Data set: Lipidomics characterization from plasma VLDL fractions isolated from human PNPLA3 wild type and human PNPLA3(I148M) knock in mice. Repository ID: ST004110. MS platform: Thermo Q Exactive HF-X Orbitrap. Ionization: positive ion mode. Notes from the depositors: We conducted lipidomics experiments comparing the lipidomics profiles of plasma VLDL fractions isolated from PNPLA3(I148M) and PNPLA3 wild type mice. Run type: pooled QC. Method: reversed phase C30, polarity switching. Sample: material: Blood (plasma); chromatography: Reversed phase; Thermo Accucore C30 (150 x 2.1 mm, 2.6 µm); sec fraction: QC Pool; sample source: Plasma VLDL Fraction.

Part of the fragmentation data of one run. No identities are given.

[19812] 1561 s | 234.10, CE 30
#mz	Intensity
224.66	100.00
66.05	86.62
63.47	84.03
61.06	77.15
231.37	66.99
202.29	65.53
87.32	65.04
97.78	64.06
79.83	63.43
225.10	62.79

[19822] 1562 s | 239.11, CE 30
#mz	Intensity
224.37	100.00
224.38	73.44
78.26	68.21
131.14	65.97
223.35	60.64
58.11	59.23
91.07	57.86
88.54	57.81
65.20	57.62
59.78	51.17

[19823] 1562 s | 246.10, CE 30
#mz	Intensity
224.48	100.00
243.88	38.38
63.67	36.77
62.96	35.25
77.65	34.74
65.49	34.33
136.67	33.84
58.03	32.93
102.14	32.81
97.39	32.74

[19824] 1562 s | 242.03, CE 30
#mz	Intensity
224.46	100.00
72.35	73.93
80.89	69.38
81.85	66.89
174.60	65.23
128.71	62.79
216.48	60.94
122.17	60.69
106.88	60.16
132.03	59.52

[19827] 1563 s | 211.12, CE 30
#mz	Intensity
58.82	100.00
74.86	66.21
78.68	64.55
67.34	63.82
70.98	63.04
106.61	60.94
150.68	58.84
61.03	58.54
143.03	55.76
114.55	54.98

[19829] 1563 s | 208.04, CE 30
#mz	Intensity
74.96	100.00
74.82	90.14
91.06	88.62
59.58	83.50
52.25	81.93
85.88	81.74
126.29	79.44
113.49	79.35
94.04	77.05
66.71	76.46

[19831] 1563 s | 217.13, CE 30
#mz	Intensity
161.82	100.00
68.16	96.24
68.20	91.99
65.48	88.96
97.36	88.38
80.84	87.74
62.95	85.01
128.32	84.62
62.94	80.81
104.24	79.49

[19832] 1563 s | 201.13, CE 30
#mz	Intensity
63.47	100.00
59.15	98.19
71.76	90.38
71.37	85.94
103.51	83.94
153.69	82.52
69.36	79.25
154.36	77.25
52.94	76.46
92.80	75.15

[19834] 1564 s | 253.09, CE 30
#mz	Intensity
224.20	100.00
66.12	77.88
225.10	75.54
174.60	70.90
63.52	68.41
85.67	66.94
70.71	66.02
114.36	62.40
103.66	62.21
80.78	61.77

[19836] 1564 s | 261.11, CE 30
#mz	Intensity
224.97	100.00
68.24	75.00
65.44	62.99
68.16	60.35
62.99	55.81
65.55	52.78
65.51	51.81
77.42	50.24
68.11	50.15
173.82	49.73

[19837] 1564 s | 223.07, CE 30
#mz	Intensity
63.47	100.00
54.40	98.97
61.73	97.80
94.72	97.80
194.90	97.07
116.54	95.41
85.33	95.02
94.81	94.38
110.98	94.09
102.29	93.90

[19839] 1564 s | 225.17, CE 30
#mz	Intensity
225.09	100.00
224.91	83.84
224.90	76.95
154.24	67.04
68.87	62.84
183.86	62.16
58.89	62.06
99.29	61.33
66.16	59.57
128.44	58.94

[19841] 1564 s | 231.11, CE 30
#mz	Intensity
225.55	100.00
68.18	66.75
109.21	58.89
137.87	58.69
84.04	58.59
97.96	58.45
77.41	57.18
187.40	56.54
51.23	56.49
161.88	54.74

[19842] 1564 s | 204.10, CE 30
#mz	Intensity
65.41	100.00
68.11	92.53
184.89	92.09
62.88	86.67
60.44	84.23
73.45	82.86
62.89	77.54
81.73	77.25
51.71	76.46
62.81	75.93

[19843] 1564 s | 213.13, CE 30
#mz	Intensity
142.33	100.00
81.03	99.02
67.13	96.83
106.32	96.73
82.66	94.97
113.65	92.68
79.83	91.60
110.72	91.36
112.54	91.11
74.83	89.94

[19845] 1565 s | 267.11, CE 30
#mz	Intensity
222.86	100.00
68.17	35.60
71.03	25.83
62.96	25.10
65.42	24.78
159.78	24.43
68.15	24.21
62.92	24.17
166.01	23.85
71.04	23.50

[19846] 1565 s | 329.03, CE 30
#mz	Intensity
224.92	100.00
68.14	53.52
224.91	51.37
204.24	47.22
68.09	46.61
168.38	46.17
58.20	45.80
62.90	45.51
301.48	45.51
146.15	45.04

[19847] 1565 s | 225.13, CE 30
#mz	Intensity
61.00	100.00
224.90	99.80
66.26	98.05
225.10	96.68
225.09	96.44
163.38	95.95
85.20	94.34
65.98	91.65
192.29	91.21
108.05	87.40

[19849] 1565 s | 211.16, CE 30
#mz	Intensity
70.96	100.00
152.72	80.03
89.09	79.25
66.72	78.76
68.14	76.86
74.20	75.98
60.46	75.93
145.60	72.95
91.20	69.48
62.91	68.95

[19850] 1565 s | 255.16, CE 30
#mz	Intensity
224.54	100.00
68.01	41.48
59.26	38.89
62.85	38.72
65.39	37.48
62.88	37.13
102.09	36.38
170.06	35.74
59.71	33.42
60.39	33.15

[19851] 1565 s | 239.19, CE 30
#mz	Intensity
224.54	100.00
225.10	65.82
183.25	64.26
149.14	62.94
91.58	55.66
76.19	54.25
59.99	48.90
59.63	48.80

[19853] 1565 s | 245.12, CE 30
#mz	Intensity
222.75	100.00
222.74	68.16
71.03	32.74
176.34	32.28
84.41	31.67
98.27	30.74
102.09	29.69
212.01	29.32
189.80	29.03
219.29	28.22

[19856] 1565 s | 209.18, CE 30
#mz	Intensity
65.07	100.00
56.99	93.99
67.75	79.64
67.86	78.22
62.54	77.00
130.65	75.88
70.74	73.00
171.59	72.85
177.87	72.56
111.08	71.63

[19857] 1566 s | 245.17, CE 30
#mz	Intensity
224.39	100.00
154.18	83.54
188.71	77.10
64.66	75.39
102.10	74.22
58.47	70.75
65.64	68.95
63.03	67.92
77.64	64.79
55.49	64.75

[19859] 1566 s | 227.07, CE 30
#mz	Intensity
221.56	100.00
102.10	24.57
65.38	23.18
84.37	19.45
167.76	19.45
62.83	18.48
65.37	18.35
68.03	18.10
62.84	17.70
80.72	17.50

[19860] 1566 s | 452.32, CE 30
#mz	Intensity
221.55	100.00
301.49	34.81
306.83	28.49
63.45	27.71
74.68	27.64
61.26	26.37
100.36	25.81
252.96	25.81
221.56	25.32
123.03	25.00

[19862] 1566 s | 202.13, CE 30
#mz	Intensity
81.96	100.00
63.48	99.85
58.27	98.78
61.06	98.78
93.97	96.09
169.18	95.31
66.19	95.17
110.40	92.68
104.08	92.33
63.85	89.99

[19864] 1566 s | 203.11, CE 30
#mz	Intensity
122.16	100.00
59.42	99.71
68.25	99.32
62.95	99.22
174.09	98.68
77.40	96.92
146.09	94.97
71.13	93.80
85.42	92.87
199.88	91.02

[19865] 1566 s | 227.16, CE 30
#mz	Intensity
224.97	100.00
68.17	62.26
147.08	62.11
218.33	62.01
151.89	50.39
80.06	49.05
91.07	48.61
50.26	46.29
53.41	45.97
136.98	45.97

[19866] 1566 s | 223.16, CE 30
#mz	Intensity
68.12	100.00
80.77	92.14
70.99	85.74
102.19	85.11
74.04	84.91
62.87	83.11
77.30	83.11
80.78	82.67
62.90	81.35
74.01	79.25
